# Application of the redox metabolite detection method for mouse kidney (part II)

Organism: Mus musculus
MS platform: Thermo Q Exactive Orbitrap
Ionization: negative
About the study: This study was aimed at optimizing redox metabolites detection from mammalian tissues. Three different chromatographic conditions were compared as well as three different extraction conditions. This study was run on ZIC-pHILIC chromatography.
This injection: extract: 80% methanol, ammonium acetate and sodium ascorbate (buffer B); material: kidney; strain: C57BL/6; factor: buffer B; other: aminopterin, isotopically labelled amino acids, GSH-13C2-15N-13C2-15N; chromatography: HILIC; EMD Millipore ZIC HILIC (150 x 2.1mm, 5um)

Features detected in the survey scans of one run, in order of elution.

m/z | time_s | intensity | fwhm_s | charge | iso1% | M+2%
381.543 | 476 | 1.2e5 | 6 | - | - | -
414.541 | 476 | 9.3e4 | 4 | - | - | -
160.098 | 477 | 4.4e5 | 16 | - | - | -
135.021 | 477 | 4.2e5 | 21 | - | - | -
158.119 | 477 | 3.6e5 | 18 | - | - | -
808.123 | 477 | 3.4e5 | 15 | - | - | -
80.965 | 477 | 1.9e5 | 161 | - | - | -
178.108 | 477 | 1.5e5 | 9 | - | - | -
454.155 | 477 | 1.5e5 | 14 | - | - | -
223.057 | 477 | 1.3e5 | 10 | - | - | -
257.114 | 477 | 1.0e5 | 16 | - | - | -
279.073 | 477 | 9.7e4 | 7 | - | - | -
332.112 | 477 | 8.0e4 | 4 | - | - | -
269.248 | 477 | 7.7e4 | 4 | - | - | -
250.145 | 477 | 7.4e4 | 7 | - | - | -
279.037 | 479 | 3.1e5 | 4 | - | - | -
279.069 | 479 | 2.4e5 | 10 | - | - | -
404.058 | 479 | 2.0e5 | 13 | - | - | -
138.038 | 479 | 1.9e5 | 9 | - | - | -
161.026 | 479 | 1.7e5 | 25 | - | - | -
262.130 | 479 | 1.7e5 | 11 | - | - | -
279.040 | 479 | 1.4e5 | 16 | - | - | -
282.061 | 479 | 1.2e5 | 6 | - | - | -
309.063 | 479 | 1.1e5 | 4 | - | - | -
102.028 | 479 | 1.0e5 | 12 | - | - | -
275.041 | 479 | 9.9e4 | 4 | - | - | -
246.057 | 479 | 9.2e4 | 4 | - | - | -
246.109 | 479 | 7.9e4 | 4 | - | - | -
432.173 | 480 | 2.4e5 | 11 | 1 | 11 | -
245.114 | 480 | 5.4e5 | 13 | - | - | -
309.023 | 480 | 2.1e5 | 16 | - | - | -
116.035 | 480 | 2.0e5 | 27 | - | - | -
137.036 | 480 | 1.9e5 | 9 | - | - | -
354.094 | 480 | 1.8e5 | 10 | - | - | -
350.073 | 480 | 1.8e5 | 4 | - | - | -
191.056 | 480 | 1.5e5 | 21 | - | - | -
248.700 | 480 | 1.5e5 | 4 | - | - | -
196.985 | 480 | 1.5e5 | 6 | - | - | -
199.805 | 480 | 1.4e5 | 18 | - | - | -
259.043 | 480 | 9.5e4 | 4 | - | - | -
